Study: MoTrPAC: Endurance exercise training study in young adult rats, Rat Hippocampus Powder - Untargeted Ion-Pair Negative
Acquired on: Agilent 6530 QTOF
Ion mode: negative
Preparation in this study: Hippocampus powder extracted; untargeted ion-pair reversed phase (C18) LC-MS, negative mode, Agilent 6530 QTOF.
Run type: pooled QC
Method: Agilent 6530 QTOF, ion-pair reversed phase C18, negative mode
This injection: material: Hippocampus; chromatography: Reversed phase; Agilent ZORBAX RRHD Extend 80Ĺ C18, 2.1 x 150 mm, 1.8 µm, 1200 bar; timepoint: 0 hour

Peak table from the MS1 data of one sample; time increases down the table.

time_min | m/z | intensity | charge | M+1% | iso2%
7.22 | 601.078 | 4.3e3 | 2 | 51 | -
7.22 | 612.069 | 3.2e3 | 2 | 53 | -
7.22 | 864.126 | 1.5e3 | - | - | -
7.22 | 1023.620 | 1.4e3 | 2 | 85 | -
7.22 | 408.013 | 1.3e3 | - | - | -
7.22 | 798.082 | 1.2e3 | - | - | -
7.23 | 1012.631 | 3.4e3 | 2 | 82 | -
7.23 | 982.151 | 2.1e3 | 1 | 52 | -
7.25 | 1015.637 | 3.8e3 | 1 | 69 | -
7.25 | 638.026 | 3.1e3 | 1 | 32 | -
7.25 | 954.615 | 2.3e3 | 2 | 84 | -
7.25 | 563.039 | 1.8e3 | - | - | -
7.25 | 655.995 | 1.4e3 | - | - | -
7.25 | 603.047 | 1.4e3 | - | - | -
7.25 | 270.932 | 1.3e3 | - | - | -
7.25 | 730.087 | 1.3e3 | - | - | -
7.27 | 720.051 | 4.4e3 | - | - | -
7.27 | 726.099 | 2.0e3 | 1 | 38 | -
7.27 | 726.042 | 1.9e3 | - | - | -
7.27 | 783.064 | 1.8e3 | 1 | 45 | -
7.27 | 1065.127 | 1.8e3 | 2 | 88 | -
7.27 | 196.029 | 1.6e3 | - | - | -
7.27 | 804.041 | 1.6e3 | - | - | -
7.27 | 798.027 | 1.5e3 | - | - | -
7.27 | 842.074 | 1.4e3 | - | - | -
7.27 | 766.087 | 1.4e3 | 1 | 39 | -
7.27 | 660.010 | 1.3e3 | - | - | -
7.27 | 674.337 | 1.2e3 | - | - | -
7.27 | 778.042 | 1.1e3 | - | - | -
7.27 | 800.030 | 1.1e3 | - | - | -
7.28 | 802.022 | 2.0e3 | - | - | -
7.28 | 722.059 | 1.8e3 | - | - | -
7.28 | 826.108 | 1.6e3 | - | - | -
7.28 | 119.947 | 1.6e3 | - | - | -
7.30 | 747.081 | 4.0e3 | 1 | 40 | -
7.30 | 508.109 | 1.8e3 | - | - | -
7.32 | 922.131 | 3.4e3 | 1 | 36 | 24
7.32 | 692.112 | 1.8e3 | - | - | -
7.32 | 1023.101 | 1.6e3 | 1 | 36 | -
7.32 | 1105.108 | 1.2e3 | - | - | -
7.32 | 1029.116 | 1.2e3 | - | - | -
7.33 | 944.114 | 2.4e3 | 1 | 41 | -
7.33 | 983.995 | 1.7e3 | - | - | -
7.35 | 629.128 | 1.9e3 | - | - | -
7.35 | 407.022 | 1.4e3 | - | - | -
7.37 | 61.989 | 3.9e3 | - | - | -
7.37 | 259.022 | 2.4e3 | - | - | -
7.37 | 344.027 | 1.4e3 | - | - | -
7.37 | 927.110 | 1.3e3 | - | - | -
7.37 | 905.126 | 1.1e3 | - | - | -
7.37 | 429.006 | 1.1e3 | - | - | -
7.38 | 322.045 | 5.3e3 | - | - | -
7.38 | 667.078 | 2.4e3 | - | - | -
7.38 | 519.052 | 2.4e3 | - | - | -
7.38 | 426.030 | 2.2e3 | - | - | -
7.38 | 502.015 | 1.4e3 | - | - | -
7.38 | 420.017 | 1.2e3 | - | - | -
7.38 | 949.091 | 1.1e3 | - | - | -
7.38 | 480.033 | 1.1e3 | - | - | -
7.40 | 604.056 | 3.5e3 | - | - | -
7.40 | 404.048 | 2.5e3 | - | - | -
7.40 | 541.042 | 1.7e3 | - | - | -
7.40 | 432.043 | 1.2e3 | - | - | -
7.40 | 864.085 | 1.2e3 | - | - | -
7.42 | 282.957 | 1.8e3 | - | - | -
7.42 | 508.031 | 1.6e3 | - | - | -
7.42 | 527.011 | 1.4e3 | - | - | -
7.42 | 498.984 | 1.1e3 | - | - | -
7.42 | 522.968 | 1.1e3 | - | - | -
7.43 | 480.986 | 1.7e3 | - | - | -
7.43 | 346.297 | 1.3e3 | - | - | -
7.43 | 119.947 | 1.3e3 | - | - | -
7.43 | 445.012 | 1.1e3 | - | - | -
7.43 | 520.993 | 1.1e3 | - | - | -
7.45 | 116.929 | 4.6e3 | - | - | -
7.45 | 422.997 | 2.3e3 | - | - | -
7.45 | 358.944 | 1.1e3 | - | - | -
7.47 | 171.986 | 2.3e3 | - | - | -
7.48 | 255.233 | 2.0e3 | - | - | -
7.50 | 442.973 | 1.3e3 | - | - | -
7.50 | 506.999 | 1.2e3 | - | - | -
7.52 | 187.982 | 1.9e3 | - | - | -
7.52 | 87.009 | 1.8e3 | - | - | -
7.52 | 606.987 | 1.1e3 | - | - | -
7.53 | 103.004 | 2.8e3 | - | - | -
7.53 | 1024.006 | 1.8e3 | - | - | -
7.53 | 465.001 | 1.7e3 | - | - | -
7.53 | 568.981 | 1.5e3 | - | - | -
7.53 | 590.996 | 1.3e3 | - | - | -
7.53 | 476.102 | 1.2e3 | - | - | -
7.55 | 350.109 | 3.9e3 | - | - | -
7.55 | 580.127 | 2.4e3 | - | - | -
7.55 | 600.975 | 1.4e3 | - | - | -
7.55 | 281.080 | 1.4e3 | - | - | -
7.55 | 572.092 | 1.2e3 | - | - | -
7.55 | 602.108 | 1.2e3 | - | - | -
7.55 | 524.982 | 1.1e3 | - | - | -
7.55 | 532.997 | 1.1e3 | - | - | -
7.55 | 540.985 | 1.0e3 | - | - | -
7.57 | 432.112 | 1.6e3 | - | - | -
